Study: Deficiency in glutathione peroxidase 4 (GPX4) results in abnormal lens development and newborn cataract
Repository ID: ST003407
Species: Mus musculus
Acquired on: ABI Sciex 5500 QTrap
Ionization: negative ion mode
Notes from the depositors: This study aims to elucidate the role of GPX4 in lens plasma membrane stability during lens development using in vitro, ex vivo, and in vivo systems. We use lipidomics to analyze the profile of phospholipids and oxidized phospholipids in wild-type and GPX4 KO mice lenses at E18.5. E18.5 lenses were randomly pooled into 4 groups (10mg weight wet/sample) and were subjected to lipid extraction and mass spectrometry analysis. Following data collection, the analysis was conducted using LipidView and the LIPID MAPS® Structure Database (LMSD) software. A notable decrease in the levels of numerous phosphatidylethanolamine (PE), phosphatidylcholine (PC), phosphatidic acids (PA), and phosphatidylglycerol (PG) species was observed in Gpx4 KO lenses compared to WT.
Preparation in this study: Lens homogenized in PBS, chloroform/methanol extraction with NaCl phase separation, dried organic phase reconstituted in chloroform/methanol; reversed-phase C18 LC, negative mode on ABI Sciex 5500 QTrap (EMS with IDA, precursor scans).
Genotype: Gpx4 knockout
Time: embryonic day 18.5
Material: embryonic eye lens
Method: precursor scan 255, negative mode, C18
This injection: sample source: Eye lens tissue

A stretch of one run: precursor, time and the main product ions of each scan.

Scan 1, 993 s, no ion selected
806.19:100 778.97:90 358.94:50 745.11:47 719.00:41 390.31:34 791.00:32 704.82:26 354.32:24 323.37:19 550.00:19 673.60:18 302.30:14 370.00:14 434.86:11 764.64:11 463.00:10 343.00:7 314.20:6 339.00:6 380.00:6 731.91:6

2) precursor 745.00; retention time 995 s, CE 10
744.97:100 664.87:67 684.86:58 624.94:57 470.91:55 724.89:49 390.99:48 644.97:47 546.95:44 560.94:40 604.93:37 420.88:34 368.96:31 345.05:30 384.97:30 520.92:29 377.02:28 410.95:27 474.92:27 255.30:26 430.95:26 480.86:26

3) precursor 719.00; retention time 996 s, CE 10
718.88:100 698.92:79 514.97:72 659.00:67 392.95:52 598.87:51 678.95:51 534.96:50 448.96:48 355.05:42 558.88:42 578.91:39 638.87:37 378.93:36 438.99:36 619.01:36 472.93:35 454.86:33 554.89:33 594.99:31 719.35:30 434.93:27

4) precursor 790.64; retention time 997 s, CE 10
492.25:100 730.42:80 255.24:57 474.26:39 403.17:13 790.91:13 380.99:12 466.26:10 606.90:10 690.88:10 422.98:9 401.05:9 584.80:8 493.09:8 486.92:7 526.90:7 750.89:7 437.01:6 356.86:6 546.87:6 354.99:5 665.09:5

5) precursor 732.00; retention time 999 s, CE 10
731.95:100 340.05:46 691.91:33 711.93:31 325.95:31 351.99:31 651.89:31 671.89:30 567.94:29 587.96:27 547.97:26 486.00:24 550.05:22 369.00:21 381.90:21 565.88:21 341.96:20 406.94:19 370.98:19 387.90:19 427.99:17 631.95:17

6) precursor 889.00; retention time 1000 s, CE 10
544.96:100 514.85:94 605.02:89 365.34:87 610.85:81 888.88:76 339.35:70 346.91:59 526.90:57 353.05:56 367.35:52 387.06:52 398.90:52 482.92:51 434.95:49 624.94:49 512.94:48 848.81:48 580.88:46 664.93:46 574.93:43 684.86:43

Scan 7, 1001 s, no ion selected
778.87:100 805.94:62 746.19:45 764.93:32 716.72:28 358.65:27 472.50:21 341.88:19 368.00:18 487.57:15 398.75:14 556.69:13 791.00:12 333.00:8 448.00:8 696.50:8 732.00:8 374.69:7 323.83:6 303.60:5 385.67:5 419.09:5

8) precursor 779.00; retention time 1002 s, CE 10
678.86:100 778.86:88 492.93:81 719.41:80 255.24:72 514.87:72 758.97:68 535.01:51 698.95:51 474.90:49 506.88:48 409.09:44 738.90:44 659.16:43 444.95:39 488.86:36 480.34:33 494.93:33 632.84:33 634.91:33 352.93:32 422.95:32

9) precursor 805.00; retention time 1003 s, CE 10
744.42:100 281.24:79 745.37:72 412.91:59 784.90:38 804.90:37 492.94:36 644.86:35 392.90:33 480.24:27 496.99:27 554.95:27 600.86:27 744.88:26 425.03:25 372.98:22 442.95:22 489.60:22 558.95:22 506.93:21 520.92:20 540.94:20

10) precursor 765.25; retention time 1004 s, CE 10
705.01:100 744.94:78 431.98:74 705.39:72 560.92:65 644.85:61 559.01:49 580.91:44 512.90:42 319.00:41 473.17:41 746.80:41 544.94:37 484.86:36 480.89:35 724.87:35 540.90:33 434.99:32 564.79:32 524.89:31 256.17:30 440.91:30

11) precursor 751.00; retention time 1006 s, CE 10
750.89:100 730.85:66 526.94:41 586.92:38 650.85:38 710.83:34 546.94:32 690.88:30 570.90:28 524.87:26 626.97:25 522.89:25 506.94:23 670.87:23 466.95:23 464.92:22 582.94:21 630.86:21 566.93:21 542.89:20 478.91:19 315.06:19

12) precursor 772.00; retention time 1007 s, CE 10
771.88:100 711.94:23 731.89:22 448.00:20 413.94:18 379.00:17 433.99:17 691.90:17 443.97:17 567.99:16 489.92:15 667.94:15 460.95:15 684.08:15 281.39:14 507.94:13 611.98:13 631.91:13 408.00:12 671.87:12 448.85:12 309.30:11

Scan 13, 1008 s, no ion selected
779.03:100 806.00:72 717.26:37 791.00:28 745.06:24 303.10:21 358.94:18 374.00:16 338.88:12 771.25:11 764.68:8 368.00:7 314.58:7 388.00:6 595.50:6 824.50:6 423.40:4 435.71:4 664.60:4 334.64:4 384.71:4 480.20:3

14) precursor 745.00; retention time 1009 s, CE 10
744.82:100 426.96:62 644.94:62 664.94:59 745.03:58 500.93:58 558.96:53 560.92:51 624.87:50 704.87:50 347.00:50 498.95:48 584.94:47 684.91:46 724.82:42 339.08:39 598.95:39 457.02:37 604.87:37 477.00:37 580.95:35 328.95:35

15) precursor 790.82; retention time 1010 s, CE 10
492.26:100 730.39:74 790.90:37 255.22:36 474.28:32 546.94:25 770.94:17 606.89:16 690.94:15 403.27:14 670.90:14 475.21:13 371.05:12 384.92:12 458.93:12 542.89:12 564.89:12 650.88:11 422.90:11 493.30:11 333.08:11 495.82:11

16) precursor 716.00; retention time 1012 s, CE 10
715.90:100 595.89:55 468.12:42 547.94:41 489.87:32 387.27:28 655.93:27 371.99:23 675.95:23 695.88:23 440.96:22 531.99:22 255.16:21 567.81:21 471.91:20 535.99:19 281.20:18 465.98:18 403.02:17 319.17:16 635.96:16 449.90:14

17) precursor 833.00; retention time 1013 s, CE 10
772.46:100 309.27:71 281.21:50 508.21:39 773.00:38 792.94:27 632.81:24 507.06:23 832.85:22 384.96:22 430.90:19 511.00:19 283.22:17 437.11:17 773.45:17 706.95:15 812.85:15 355.00:15 600.99:12 528.92:12 648.93:12 408.99:11

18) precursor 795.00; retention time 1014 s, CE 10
794.86:100 714.90:85 734.89:70 774.88:66 654.91:55 628.94:49 520.89:47 526.95:46 378.95:45 754.95:45 307.04:44 303.03:41 426.92:41 381.05:39 510.95:39 611.04:38 353.00:37 421.04:37 570.92:37 630.88:36 522.95:34 590.90:34

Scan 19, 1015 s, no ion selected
805.93:100 778.96:70 746.15:52 717.82:33 358.90:31 341.67:26 483.00:20 791.00:20 373.31:14 444.10:14 323.80:12 738.00:11 764.67:11 833.69:11 334.00:9 320.70:8 399.83:8 423.00:7 393.00:6 428.00:6 406.50:5 438.50:3

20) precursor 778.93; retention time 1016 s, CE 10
255.23:100 718.44:91 718.86:41 758.94:35 480.23:32 658.87:28 778.90:28 678.85:25 256.30:25 402.97:21 694.85:21 585.14:19 719.41:17 464.96:17 426.95:16 738.84:16 329.12:15 618.92:15 486.96:14 514.89:14 534.95:14 554.90:14

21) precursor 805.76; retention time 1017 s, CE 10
745.41:100 282.24:35 281.25:24 481.17:17 256.27:16 521.94:14 255.35:13 805.80:10 506.33:9 507.29:9 705.90:9 785.89:8 463.04:7 520.16:7 485.03:7 579.97:7 459.91:6 695.62:6 255.16:5 496.05:4 306.96:4 363.08:4

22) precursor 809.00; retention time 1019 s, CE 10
748.93:100 516.92:92 622.90:92 768.82:92 620.84:90 584.91:83 359.00:81 469.01:81 708.86:79 408.89:75 524.95:75 624.89:75 534.84:73 301.02:71 331.06:71 682.96:69 809.15:67 381.01:65 564.87:65 684.92:65 688.73:65 255.26:63

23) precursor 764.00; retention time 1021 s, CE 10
763.89:100 407.23:79 466.25:72 410.96:65 539.92:65 704.50:65 365.06:62 623.94:56 255.25:55 723.86:51 423.90:49 743.83:48 565.80:47 617.96:45 439.44:44 361.96:43 717.44:41 447.93:39 472.02:39 563.58:39 445.91:39 403.01:36

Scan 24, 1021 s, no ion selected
717.58:100 778.83:92 805.05:73 761.00:71 418.80:48 691.12:25 771.33:22 319.45:14 580.43:13 647.85:13 751.25:13 398.50:9 443.33:9 701.22:9 764.36:9 407.40:8 371.85:6 340.50:5 673.80:5 811.00:5 836.00:5 732.50:3

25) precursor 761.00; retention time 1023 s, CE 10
409.20:100 391.15:94 674.31:85 392.18:50 153.05:50 255.23:47 410.18:44 760.86:32 436.29:25 437.27:25 673.36:25 419.22:24 438.18:21 281.23:20 420.21:19 415.05:18 435.05:17 389.09:17 491.05:14 700.86:13 403.10:12 417.15:12

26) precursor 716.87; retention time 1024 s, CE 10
367.00:100 468.97:80 716.90:80 281.19:74 255.26:66 512.92:62 315.00:59 365.06:54 408.90:54 320.99:49 393.03:48 424.98:44 441.01:44 430.89:41 516.95:39 317.07:38 573.08:36 716.60:36 307.00:34 361.00:34 454.95:34 592.97:34

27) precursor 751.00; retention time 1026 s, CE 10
750.87:100 522.91:73 730.91:71 414.93:67 392.99:66 398.94:58 371.01:56 462.92:52 438.92:51 482.93:51 566.89:50 442.96:48 388.97:47 502.91:47 526.88:45 301.08:44 586.89:44 391.01:44 331.32:42 368.95:42 394.98:42 458.88:42

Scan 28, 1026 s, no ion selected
408.75:100 471.18:91 358.58:82 716.17:82 762.17:82 314.50:73 694.64:45 418.80:36 975.00:36

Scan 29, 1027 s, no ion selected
359.18:100 673.00:75 807.25:46 468.00:32 316.60:21 463.00:21 439.50:14 487.20:14 691.50:14 761.50:7

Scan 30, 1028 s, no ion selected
646.14:100 543.57:83 397.29:25 779.71:25

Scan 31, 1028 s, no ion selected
397.00:100 512.00:86 594.25:52 647.00:43 761.09:38 378.80:19 502.00:19 710.00:19

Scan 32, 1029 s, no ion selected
447.07:100 380.00:50 492.00:47 356.50:38 504.00:38 322.00:28 511.83:28 403.40:19 778.67:16 423.20:12 672.50:12

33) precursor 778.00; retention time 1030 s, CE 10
759.55:100 758.53:73 739.49:49 740.51:49 393.92:44 435.84:40 569.90:40 741.53:40 307.03:31 319.00:27 529.81:27 760.58:22 673.85:18 719.57:16 439.86:13 695.77:13 739.88:13 423.84:11 451.02:11 378.05:9 380.90:9 396.98:9

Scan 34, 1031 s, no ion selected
673.00:100 405.00:67 339.40:50 358.50:50 733.40:50 378.36:42 532.64:42 467.80:33 513.00:33

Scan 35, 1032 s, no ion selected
391.67:100 358.80:50 418.71:35 535.00:23 319.68:21 468.82:19 488.40:12 606.29:6 674.71:6

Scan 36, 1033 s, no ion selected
532.36:100 359.00:90 446.36:85 436.69:70 418.86:55 354.00:20 378.20:20 693.50:10

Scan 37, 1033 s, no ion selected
358.12:100 341.33:94 463.80:28 335.40:19 301.71:9 434.29:9 385.50:6

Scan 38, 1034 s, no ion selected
356.60:100 320.67:70 302.67:61 362.69:61 672.67:61 532.00:52 314.40:26 450.71:13 338.50:9

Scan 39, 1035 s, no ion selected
338.23:100 398.50:94 316.88:78 466.00:67 382.60:33 514.71:17

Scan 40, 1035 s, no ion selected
358.33:100 418.00:62 338.12:48 312.43:34 513.40:21 422.00:14

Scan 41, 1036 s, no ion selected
402.00:100 440.43:83 382.75:67 524.60:50

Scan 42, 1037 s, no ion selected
351.40:100 419.00:100 646.00:89 566.71:50 463.25:44

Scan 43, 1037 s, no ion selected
648.82:100 701.24:35 510.88:30 358.64:25 314.80:20 442.80:20

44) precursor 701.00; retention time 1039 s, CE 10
700.90:100 382.95:54 496.98:54 372.92:49 536.91:46 478.94:42 393.06:40 600.84:40 400.95:36 300.93:33 316.92:32 444.94:31 412.90:30 380.98:29 376.94:28 680.88:27 456.90:25 458.85:25 438.97:23 510.98:23 440.89:21 490.86:21

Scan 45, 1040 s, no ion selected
340.17:100 417.18:67 302.60:40 358.36:33 761.71:20

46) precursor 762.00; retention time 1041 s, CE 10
300.19:100 711.95:100 761.83:91 393.24:79 703.97:73 707.75:73 374.99:67 513.93:58 392.15:52 409.10:45 597.96:42 575.94:39 321.04:36 510.04:36 681.95:36 741.96:33 356.96:30 325.05:27 349.90:27 411.30:27 431.85:27 493.89:27

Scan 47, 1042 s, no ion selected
358.71:100 521.75:83 379.00:50 342.00:44 531.71:33

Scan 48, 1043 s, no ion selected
341.50:100 353.57:83 358.17:75 419.71:25

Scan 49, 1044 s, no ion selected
339.22:100 319.64:88 359.20:77 491.50:62 410.50:23 444.00:15 313.29:12

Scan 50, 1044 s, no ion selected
358.60:100 512.25:89 524.75:83 325.29:72 476.82:72 318.00:67 426.86:67 444.60:33 362.50:22

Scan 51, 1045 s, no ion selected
358.75:100 405.25:76 443.75:60 612.50:48 387.50:40 422.64:20

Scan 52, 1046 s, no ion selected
356.47:100 302.80:11

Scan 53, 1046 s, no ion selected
399.14:100 358.57:92 302.75:67

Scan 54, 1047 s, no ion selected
342.50:100 419.40:44 477.00:29

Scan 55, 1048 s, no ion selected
313.48:100 426.00:53 402.60:20 511.50:13 340.29:10

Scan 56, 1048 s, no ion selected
426.69:100 502.88:74 316.60:63 531.71:16

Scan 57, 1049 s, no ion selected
358.54:100 323.29:60 465.40:60 301.12:30 397.40:30 447.36:25 384.50:20

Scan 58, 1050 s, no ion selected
358.95:100 333.00:86 422.25:71 398.20:62 373.00:57 368.00:38 300.24:33 323.40:29

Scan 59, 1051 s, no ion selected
398.79:100 418.50:83 359.15:67 314.64:28

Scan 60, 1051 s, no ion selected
358.86:100 611.00:82 302.25:73 438.00:73 586.40:55 571.85:45 365.50:36 473.29:27

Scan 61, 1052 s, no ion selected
358.78:100

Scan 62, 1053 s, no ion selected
339.42:100 384.86:40 406.00:27 358.76:23 511.71:20 432.85:17 354.50:10

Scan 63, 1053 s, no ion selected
529.00:100 362.64:83 567.25:79 300.60:29 403.15:21
